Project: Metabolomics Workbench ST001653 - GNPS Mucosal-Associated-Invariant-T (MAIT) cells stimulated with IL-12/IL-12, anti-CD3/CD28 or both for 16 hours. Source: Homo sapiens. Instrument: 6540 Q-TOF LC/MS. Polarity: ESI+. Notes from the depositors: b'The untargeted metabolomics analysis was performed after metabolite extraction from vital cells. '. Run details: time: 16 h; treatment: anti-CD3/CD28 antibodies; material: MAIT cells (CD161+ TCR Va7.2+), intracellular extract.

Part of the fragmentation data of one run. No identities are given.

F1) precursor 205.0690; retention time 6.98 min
strong (>30%): 71.0472 74.9322 84.9585 100.0725 130.8874
medium (5-30%): 100.1171
weak (<5%): 65.0534 130.9334

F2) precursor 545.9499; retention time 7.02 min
strong (>30%): 364.8134 450.7394 469.3532
medium (5-30%): 337.8947 386.3736 398.8000 430.3867 469.4248 529.0569 545.9458

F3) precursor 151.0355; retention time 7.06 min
strong (>30%): 66.0187 68.9810 70.9786 84.9378 122.9693
medium (5-30%): 69.0047 82.0143 82.0256 104.9592
weak (<5%): 69.9067

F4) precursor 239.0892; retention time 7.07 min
strong (>30%): 110.9867 112.9700 135.9958 199.8552 239.0882
medium (5-30%): 156.8646 172.9846 177.1691 223.0918 228.0247

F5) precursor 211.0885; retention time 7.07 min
strong (>30%): 72.0809 84.0639 84.9581 96.9939 136.8765 138.9620
medium (5-30%): 84.0839 92.9653 136.0586 181.1273

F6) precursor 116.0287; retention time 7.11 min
strong (>30%): 70.0661 72.0814
medium (5-30%): 76.9877 102.9257 108.1470
weak (<5%): 70.0989

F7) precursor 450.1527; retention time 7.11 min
strong (>30%): 97.0615 162.0208 179.0468 181.0421 240.9409 242.8013 304.9884 319.9066 327.2878 333.7821

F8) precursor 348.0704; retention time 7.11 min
strong (>30%): 136.0608 137.0618 179.0708 215.1363 218.8418 226.8140 267.8350
medium (5-30%): 137.0875 303.8755 334.1132

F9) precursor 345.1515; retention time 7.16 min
strong (>30%): 85.9645 86.0965 90.9769 136.0582 136.9298 213.8614 228.8280 236.1030
medium (5-30%): 73.0246 188.8975

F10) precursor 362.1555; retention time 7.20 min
strong (>30%): 87.1009 102.0901 186.0557 203.0503 238.8856 245.7956 247.1281 284.8596 286.8337 311.8014

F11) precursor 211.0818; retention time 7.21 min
strong (>30%): 84.9620 96.9615 123.0893 170.0247 170.9105
medium (5-30%): 79.0528 129.1120 144.9105 195.2519
weak (<5%): 97.0031

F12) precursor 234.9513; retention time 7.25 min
strong (>30%): 60.0458 113.9626 115.9617 134.8902 145.0139 152.9036 157.0707 198.9398 217.0490
medium (5-30%): 190.8525

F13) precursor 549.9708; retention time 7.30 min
strong (>30%): 136.0627 152.0552 316.2591 416.9083 417.2941 426.7290 492.8343 515.4058 531.9590
medium (5-30%): 534.3348

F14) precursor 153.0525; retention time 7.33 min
strong (>30%): 67.9353 68.9316 70.9796 71.0501 104.9578
medium (5-30%): 85.9437 133.8632
weak (<5%): 104.9861 119.9143 136.1207

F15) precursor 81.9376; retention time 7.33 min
strong (>30%): 81.9360
medium (5-30%): 71.4275

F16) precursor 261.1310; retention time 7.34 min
strong (>30%): 109.0993 140.9836 145.0939 152.9056 176.0680 194.9101 234.8643 243.8906
medium (5-30%): 84.9571 173.0993

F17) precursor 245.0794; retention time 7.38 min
strong (>30%): 74.0229 76.9275 86.0948 198.8947 231.1906
medium (5-30%): 76.9646 98.9734 148.8905 181.0531
weak (<5%): 231.2400

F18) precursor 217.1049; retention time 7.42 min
strong (>30%): 198.9309 217.1028
medium (5-30%): 103.0998 125.0281 132.9714 142.0173 170.1341 173.0734
weak (<5%): 196.2337 200.0471

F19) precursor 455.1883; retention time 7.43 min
strong (>30%): 97.0282 192.0682 340.3399 455.1920
medium (5-30%): 129.0683 186.1439 343.0051 344.7584 386.7603 417.7819

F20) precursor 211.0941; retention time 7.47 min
strong (>30%): 84.9597 126.9673 138.9588 152.9762 155.0202 184.0836
medium (5-30%): 139.0117 153.0006 171.8440 184.1410

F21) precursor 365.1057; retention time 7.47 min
strong (>30%): 135.0032 218.1254 234.9650 342.0015
medium (5-30%): 135.9181 243.0468 307.7626 315.7960 319.1370 365.1022

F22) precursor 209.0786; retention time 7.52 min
strong (>30%): 70.0620 122.9692 133.1001 135.1606 139.0333 139.9622 152.8940 155.9614 163.8967 174.8788

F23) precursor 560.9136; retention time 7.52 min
strong (>30%): 97.0290 312.8309 478.9298 514.2099 514.7045
medium (5-30%): 148.0600 161.1863 409.7653 436.9835 509.7578

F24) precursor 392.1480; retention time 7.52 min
strong (>30%): 76.0202 80.9477 152.0533 313.9222 317.1233
medium (5-30%): 143.0211 232.8197 295.7911 318.7757 375.7226

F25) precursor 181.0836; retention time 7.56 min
strong (>30%): 97.9691
medium (5-30%): 95.9730 100.9323
weak (<5%): 72.9364 87.9683 98.9376 98.9715 109.9694 123.0421 140.9641

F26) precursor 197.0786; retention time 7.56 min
strong (>30%): 113.9635 136.9208 140.0704 180.0251 181.0652
medium (5-30%): 62.0179 81.9139 136.9561 138.1557 156.8964

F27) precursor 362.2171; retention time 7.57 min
strong (>30%): 102.0899 182.9849 203.0551 216.8311 276.8836 281.8386 283.1633 288.8731 303.8313
medium (5-30%): 101.9262

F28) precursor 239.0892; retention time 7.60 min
strong (>30%): 72.9366 74.9300 84.9597 160.9141 172.8576 199.7935 204.8882
medium (5-30%): 139.1354 152.9017 156.8877

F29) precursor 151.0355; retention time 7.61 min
strong (>30%): 65.9245 66.0175 67.0190 70.9790 83.0143 106.9616 108.0884 120.0656 135.0300 135.9394

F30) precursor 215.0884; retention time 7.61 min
strong (>30%): 80.9480 84.9588 140.9051 155.0707 158.9269 171.1532 178.1849

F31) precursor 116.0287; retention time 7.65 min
strong (>30%): 72.0807 72.9869 75.0000 86.0168
medium (5-30%): 73.0102 74.9314 74.9513 75.0320 86.0431
weak (<5%): 75.0153

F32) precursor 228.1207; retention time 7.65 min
strong (>30%): 74.0956 86.0948 143.0187 188.9055
medium (5-30%): 60.9853 68.9813 69.0685 152.9034 182.9427 199.1702

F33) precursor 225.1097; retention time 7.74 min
strong (>30%): 70.9785 72.9379 109.0534 111.9668 125.1040 144.9136 145.9103 167.8715 180.8667 225.1095

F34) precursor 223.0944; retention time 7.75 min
strong (>30%): 93.0673 93.9753 97.9449 137.0241 137.9636 139.9799 149.0240 179.8720 182.0596 182.8872

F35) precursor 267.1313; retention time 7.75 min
strong (>30%): 75.0562 93.0562 97.9657 175.0058 206.2532 209.1714 212.9474 224.1216
medium (5-30%): 205.9336 222.9149

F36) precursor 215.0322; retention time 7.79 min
strong (>30%): 84.9610 110.0058 116.0677 137.0593 155.0702 176.8855 180.9201 186.0853
medium (5-30%): 102.8944 167.0192

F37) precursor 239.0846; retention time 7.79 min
strong (>30%): 84.9581 128.0472 152.0707 195.0968 203.1246
medium (5-30%): 173.0398 200.8528 203.1512 204.2038 221.0658

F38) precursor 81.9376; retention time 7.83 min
strong (>30%): 81.9371
weak (<5%): 73.0747

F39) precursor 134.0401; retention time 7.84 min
strong (>30%): 60.9881 64.9269 82.0367 92.8970 121.0864
medium (5-30%): 82.0609 92.9370 118.9818 119.9132
weak (<5%): 121.1391

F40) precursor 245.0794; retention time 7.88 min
strong (>30%): 84.9586 95.0457 130.8902 133.1567 181.0543 230.1735
medium (5-30%): 160.8914

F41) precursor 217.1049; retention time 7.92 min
strong (>30%): 78.9510 101.0588 111.0432 131.0268 136.9283 140.9169 152.9783 173.0776 199.0961 217.1013

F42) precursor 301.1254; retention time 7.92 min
strong (>30%): 72.0813 121.0948 136.0599 161.0965 166.1211 220.0831 220.8694 237.1409 250.8982 301.1259

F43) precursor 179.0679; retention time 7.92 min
strong (>30%): 79.9512 95.9732 97.9693 120.9592 121.9515 136.0765 138.9638 138.9821 151.0747
medium (5-30%): 134.8911

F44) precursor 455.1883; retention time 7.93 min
strong (>30%): 70.0653 329.8761 332.0192 350.8452 439.8196 455.1887
medium (5-30%): 131.9890 367.9344 402.7411 438.7265

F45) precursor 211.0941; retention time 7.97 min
strong (>30%): 71.0671 77.0373 96.9594 122.9664 130.0068 138.9599
medium (5-30%): 123.0072 199.0388

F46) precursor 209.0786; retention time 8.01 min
strong (>30%): 84.9582 93.9755 112.0849 151.8646 167.0806
medium (5-30%): 80.9661 88.9931 112.1059 121.0707
weak (<5%): 112.1315

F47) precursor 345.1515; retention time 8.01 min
strong (>30%): 102.0546 135.0152 136.0615 170.9290 221.0138 221.9439 345.1530
medium (5-30%): 136.1248 244.8395 252.7406

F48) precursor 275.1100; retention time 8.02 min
strong (>30%): 84.9609 145.0147 199.9292 240.8778 259.1139
medium (5-30%): 114.9369 144.1615 259.1652 275.1116
weak (<5%): 114.9499

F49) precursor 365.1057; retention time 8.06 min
strong (>30%): 132.0383 183.0872 203.0516 208.9650 255.2122 311.8345
medium (5-30%): 147.8226 319.1032 324.2661 329.7964

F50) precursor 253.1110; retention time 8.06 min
strong (>30%): 123.0547 127.0693 136.0592 140.9850 195.1185 216.8941 220.9251 243.0943
medium (5-30%): 69.9684 195.1406

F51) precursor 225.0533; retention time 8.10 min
strong (>30%): 74.0234 83.0480 102.0930 120.9812 125.9963 170.8651
medium (5-30%): 99.9522 121.0018
weak (<5%): 74.0594 102.1383

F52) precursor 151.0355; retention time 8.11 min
strong (>30%): 60.9846 68.9807 69.9832 71.9528 79.0527 83.9399 98.0840 124.0205 135.0316
medium (5-30%): 69.0976

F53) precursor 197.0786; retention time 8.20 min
strong (>30%): 68.9334 96.9602 103.8602 113.9638 123.8934 125.9647 154.0638
medium (5-30%): 68.9505 113.9952 129.9594

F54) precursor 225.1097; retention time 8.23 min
strong (>30%): 70.0638 90.9778 110.9607 116.9302 147.0420 153.9122 166.0252 225.1104
medium (5-30%): 158.8893 185.8782

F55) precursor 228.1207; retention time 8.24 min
strong (>30%): 61.0385 70.0643 86.0942 96.9610 153.8269 156.8881 167.0682 210.1801 215.8363
medium (5-30%): 85.0251

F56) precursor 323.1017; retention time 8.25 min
strong (>30%): 127.0056 154.0867 192.8662 209.0093 268.8159 271.8174 276.8778 277.0925 293.1329
medium (5-30%): 259.0874

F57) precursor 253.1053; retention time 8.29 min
strong (>30%): 89.0595
medium (5-30%): 72.0416 142.1842 154.0829 165.8721 173.9403 197.0781 214.9141 221.2199 236.0909

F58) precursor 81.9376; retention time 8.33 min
strong (>30%): 81.9373
medium (5-30%): 68.2586

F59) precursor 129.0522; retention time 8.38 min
strong (>30%): 60.9867 62.9289 88.9788 90.9024
medium (5-30%): 60.9367 61.9265 69.0709 86.0965 103.9525 118.0245

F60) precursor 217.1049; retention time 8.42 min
strong (>30%): 136.9298 217.1038
medium (5-30%): 69.9967 76.9270 88.0776 93.9731 109.0477 131.9293 137.8861 156.0727

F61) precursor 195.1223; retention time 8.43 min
strong (>30%): 126.9598 128.0478 132.9361 135.8933 139.9712 140.0671 154.9759 177.0751
medium (5-30%): 68.9328 92.9644

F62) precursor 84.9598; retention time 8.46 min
strong (>30%): 69.9425 75.1384
medium (5-30%): 69.9660 71.1319

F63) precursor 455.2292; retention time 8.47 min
strong (>30%): 84.9579 120.0438 270.9037 327.9458 335.0312 368.1624 378.8079 384.3973 426.1982 455.2296

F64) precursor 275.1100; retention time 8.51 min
strong (>30%): 275.1082
medium (5-30%): 82.9807 84.9582 124.0027 141.9583 145.0177 187.0233 189.0494 217.1054 233.0675

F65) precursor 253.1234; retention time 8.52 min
strong (>30%): 89.0592
medium (5-30%): 89.1100 103.0366 160.0725 164.0666 172.9325 177.8762
weak (<5%): 133.0874 224.9194 238.1829

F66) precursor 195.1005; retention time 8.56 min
strong (>30%): 68.9430 79.0545 96.9356 109.9609 138.9630 180.0547
medium (5-30%): 69.0625 79.0887 89.0570 128.0699

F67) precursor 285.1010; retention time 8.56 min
strong (>30%): 81.0672 90.9755 207.8285 242.1108 266.9193
medium (5-30%): 81.1096 90.9961 112.0498 180.8876 180.9167

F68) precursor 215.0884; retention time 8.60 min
strong (>30%): 70.0640 84.9564 93.9734 97.9922 100.9890 111.0448 154.9420
medium (5-30%): 111.1270 140.1753 142.9567

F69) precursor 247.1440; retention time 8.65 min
strong (>30%): 60.0797 84.9578 98.9620 113.9078 118.0623 146.0603 184.0767 188.9031 199.9282 212.9474

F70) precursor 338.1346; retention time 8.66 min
strong (>30%): 70.0284 101.0246 146.0247 149.0569 162.0737 184.1667 221.0625 252.8990 260.9012
medium (5-30%): 84.0825

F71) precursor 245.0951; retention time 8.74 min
strong (>30%): 84.9608 170.0589 174.9227 178.0839 196.9697
medium (5-30%): 60.0795 72.0466 84.0794 138.0554 188.9027

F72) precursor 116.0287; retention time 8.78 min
strong (>30%): 62.9838 63.0010 70.0636 74.9314
medium (5-30%): 70.0873
weak (<5%): 97.0273

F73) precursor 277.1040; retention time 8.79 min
strong (>30%): 84.0815 100.0210 143.1514 192.9193 196.8526 199.0266 233.0684
medium (5-30%): 84.0429 147.9826 262.8636

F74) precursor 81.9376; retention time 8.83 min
strong (>30%): 62.4834 79.9427 81.9366
medium (5-30%): 72.3421
weak (<5%): 62.5254

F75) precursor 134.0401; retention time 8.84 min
strong (>30%): 60.9861 92.8992 94.0594 121.0871
weak (<5%): 121.1503

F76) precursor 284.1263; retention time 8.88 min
strong (>30%): 74.9321 84.9587 89.0567 125.0578 151.8444 195.0968 238.8919 266.8854
medium (5-30%): 138.0660 202.8504

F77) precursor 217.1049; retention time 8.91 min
strong (>30%): 136.9177 138.0888 153.0476 171.0311 180.9201
medium (5-30%): 95.0841 159.1478 180.9773 199.1219 199.9417

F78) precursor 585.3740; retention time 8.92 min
strong (>30%): 585.3734
medium (5-30%): 124.1208 136.0635 184.1663 202.1033 284.1887 304.8091 440.8309 512.7783 561.7599

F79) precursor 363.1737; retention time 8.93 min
strong (>30%): 303.1414
medium (5-30%): 84.0431 116.0334 187.9099 214.1054 288.8148 294.1588 295.7331 303.9398 315.8712

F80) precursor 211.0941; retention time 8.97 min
strong (>30%): 96.9605 125.0428 128.9559 152.1444 156.9979 167.0715 171.0558
medium (5-30%): 67.9456 160.0515 177.1196

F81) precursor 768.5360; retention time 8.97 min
strong (>30%): 661.3830 670.2205 695.7195 722.7847 768.5374
medium (5-30%): 165.9848 326.1082 488.2113 685.3707 704.6088

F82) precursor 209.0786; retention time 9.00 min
strong (>30%): 96.9368 97.9486 115.0052 136.9037 209.0816
medium (5-30%): 96.9621 96.9867 121.9704 136.9244 197.0917

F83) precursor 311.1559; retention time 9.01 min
strong (>30%): 71.0117 72.0801 189.0404 211.0040 213.0856 249.8360 311.1595
medium (5-30%): 69.0320 141.9605 158.0638

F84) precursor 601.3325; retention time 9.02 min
strong (>30%): 70.0638 97.0738 310.1804 356.1464 498.7025 534.9893 552.4552 601.3356
medium (5-30%): 196.1195 408.2332

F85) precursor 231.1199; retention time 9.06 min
strong (>30%): 114.9952 121.0630 132.9701 146.8882 156.8899 190.9341 231.1190
medium (5-30%): 105.0368 164.0690 189.0745

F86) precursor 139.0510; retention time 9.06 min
strong (>30%): 72.9378 74.9526 78.9653 81.9358 84.0817 97.9697 98.9608 113.9608
medium (5-30%): 100.9289 100.9909

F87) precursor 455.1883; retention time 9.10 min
strong (>30%): 204.0509 338.8554 339.7910 419.8645 455.1877
medium (5-30%): 176.0371 266.0692 315.1608 393.1964 398.7969

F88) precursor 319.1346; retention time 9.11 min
strong (>30%): 145.0157 160.0689 186.0893 303.1419
medium (5-30%): 121.0856 156.8878 156.9490 189.0410 262.8584 319.1378

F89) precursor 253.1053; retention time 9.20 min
strong (>30%): 84.9610 89.0598 95.0477 121.0304 253.1043
medium (5-30%): 84.0791 102.0905 128.0262 154.0046 214.9442

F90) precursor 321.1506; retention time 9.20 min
strong (>30%): 62.0589 85.0382 100.9888 189.0429 234.0729 239.0558 277.0969 303.1424
medium (5-30%): 111.0944 190.0479

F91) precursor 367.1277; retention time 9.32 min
strong (>30%): 233.0693 321.1219 322.1262
medium (5-30%): 73.0826 145.0184 189.0444 191.0378 262.0991 266.1120 277.0977

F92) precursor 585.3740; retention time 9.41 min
strong (>30%): 585.3769
medium (5-30%): 67.0534 102.0902 178.0742 229.1141 425.0081 478.4157 507.6605 513.8156 546.4360

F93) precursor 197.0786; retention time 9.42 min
strong (>30%): 70.0636 72.9374 84.9616 95.0481 96.9600 107.0841 113.9623 128.9487 156.8657 182.1166

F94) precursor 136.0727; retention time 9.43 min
strong (>30%): 60.9861 72.9354 81.9365 88.0131 93.0437 120.9941 121.0903 123.0865
medium (5-30%): 65.0390 120.0161

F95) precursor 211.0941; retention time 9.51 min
strong (>30%): 79.0519 106.0272 109.1035 122.9680 123.0640 154.9750 195.0964
medium (5-30%): 106.0628 107.0441 109.1375

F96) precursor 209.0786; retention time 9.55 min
strong (>30%): 84.9608 97.9469 98.9543 122.9663 123.0418 152.9790 155.0834 160.0413 185.9048 194.0747

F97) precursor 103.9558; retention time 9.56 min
strong (>30%): 62.9821
medium (5-30%): 63.0234
weak (<5%): 63.0556

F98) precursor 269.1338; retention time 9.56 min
strong (>30%): 130.0837 202.1073
medium (5-30%): 82.0710 84.9593 140.8642 141.0541 155.0652 166.0839 196.9121 211.0957

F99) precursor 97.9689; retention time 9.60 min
strong (>30%): 60.9849 80.9728
weak (<5%): 61.0305

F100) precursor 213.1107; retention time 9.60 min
strong (>30%): 72.9381 140.9158 143.0296 168.0126 170.0959 170.9063
medium (5-30%): 72.9747 82.0641 140.9848 168.2186

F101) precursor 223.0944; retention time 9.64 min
strong (>30%): 96.9582 97.9452 114.9490 141.9311 147.0561 149.0571 165.0358 206.1537
medium (5-30%): 102.0890 150.9109

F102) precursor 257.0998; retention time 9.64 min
strong (>30%): 95.0848 113.1057 127.9555 174.0186 197.0544 257.1010
medium (5-30%): 81.0715 84.9582 131.0154 185.1530

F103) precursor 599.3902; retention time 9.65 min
strong (>30%): 184.1685 599.3907
medium (5-30%): 99.0432 299.2055 340.8629 427.3119 492.7651 499.2973 518.5213 525.6562

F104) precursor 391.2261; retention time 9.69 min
strong (>30%): 82.0631 83.0465 118.0826 119.0835 159.0778 200.8819 224.1634 278.0098 313.2460 314.2525

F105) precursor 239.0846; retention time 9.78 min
strong (>30%): 114.9952 128.9628 138.9647 138.9824 154.9794 163.9170 181.0172 185.1003
medium (5-30%): 182.0795 222.1469

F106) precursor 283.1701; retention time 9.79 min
strong (>30%): 89.0603 133.0854 158.0450 200.9709 211.0730 225.1062 240.2310
medium (5-30%): 172.8592 194.9970 254.8387

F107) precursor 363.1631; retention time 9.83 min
strong (>30%): 84.0817 102.0884 126.0556 132.0675 183.0329 217.1032 239.0240 276.0320 347.1681 363.1674

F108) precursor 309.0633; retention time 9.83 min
strong (>30%): 78.0526 100.0208 127.0830 131.0443 140.1431 151.0739 175.9855 202.1076 293.1168 293.8196

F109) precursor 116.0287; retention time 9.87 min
strong (>30%): 86.0173 92.9930
medium (5-30%): 74.9363 75.0385 75.0470
weak (<5%): 93.0355

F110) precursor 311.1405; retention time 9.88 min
strong (>30%): 85.0258 110.0689 136.9309 150.0920 234.1448 252.9029 281.0717 311.1381
medium (5-30%): 83.0531 254.8657

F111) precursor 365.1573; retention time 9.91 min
strong (>30%): 278.0960 365.1607
medium (5-30%): 90.9755 134.0974 145.0143 203.0509 213.9789 234.0703 254.1105 321.1205

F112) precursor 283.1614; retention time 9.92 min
strong (>30%): 128.0302 197.8914 208.8965 214.0923 216.9935 222.1075 224.0274 224.9047 275.1343
medium (5-30%): 84.9578

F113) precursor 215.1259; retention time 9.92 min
strong (>30%): 72.0422 88.0481 101.0590 111.8689 128.0226 140.9174 194.8392 215.1250
medium (5-30%): 72.9380 99.0412

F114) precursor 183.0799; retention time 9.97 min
strong (>30%): 97.9687 145.0173
medium (5-30%): 98.9608 99.9691 100.9315 100.9880 108.9978 122.9687 125.0966
weak (<5%): 101.9768

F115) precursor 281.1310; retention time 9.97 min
strong (>30%): 112.1095 137.0944 156.9795 164.0544 178.0871 205.1184 223.0929 223.1437
medium (5-30%): 194.0726 197.0876

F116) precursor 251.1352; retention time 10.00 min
strong (>30%): 89.0591 131.0842 141.0213 202.1047
medium (5-30%): 118.0539 134.9645 183.0631 202.1764 243.7800
weak (<5%): 93.0254

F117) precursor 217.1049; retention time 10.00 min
strong (>30%): 84.9616 99.0437 102.9620 111.0445 112.9908 127.0737 136.9300 199.0558 217.1027
medium (5-30%): 118.9179

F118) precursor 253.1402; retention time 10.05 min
strong (>30%): 84.9593 100.9326 123.1153 125.0585 140.0002 142.0882 163.0389 193.0228 209.0764 253.1392
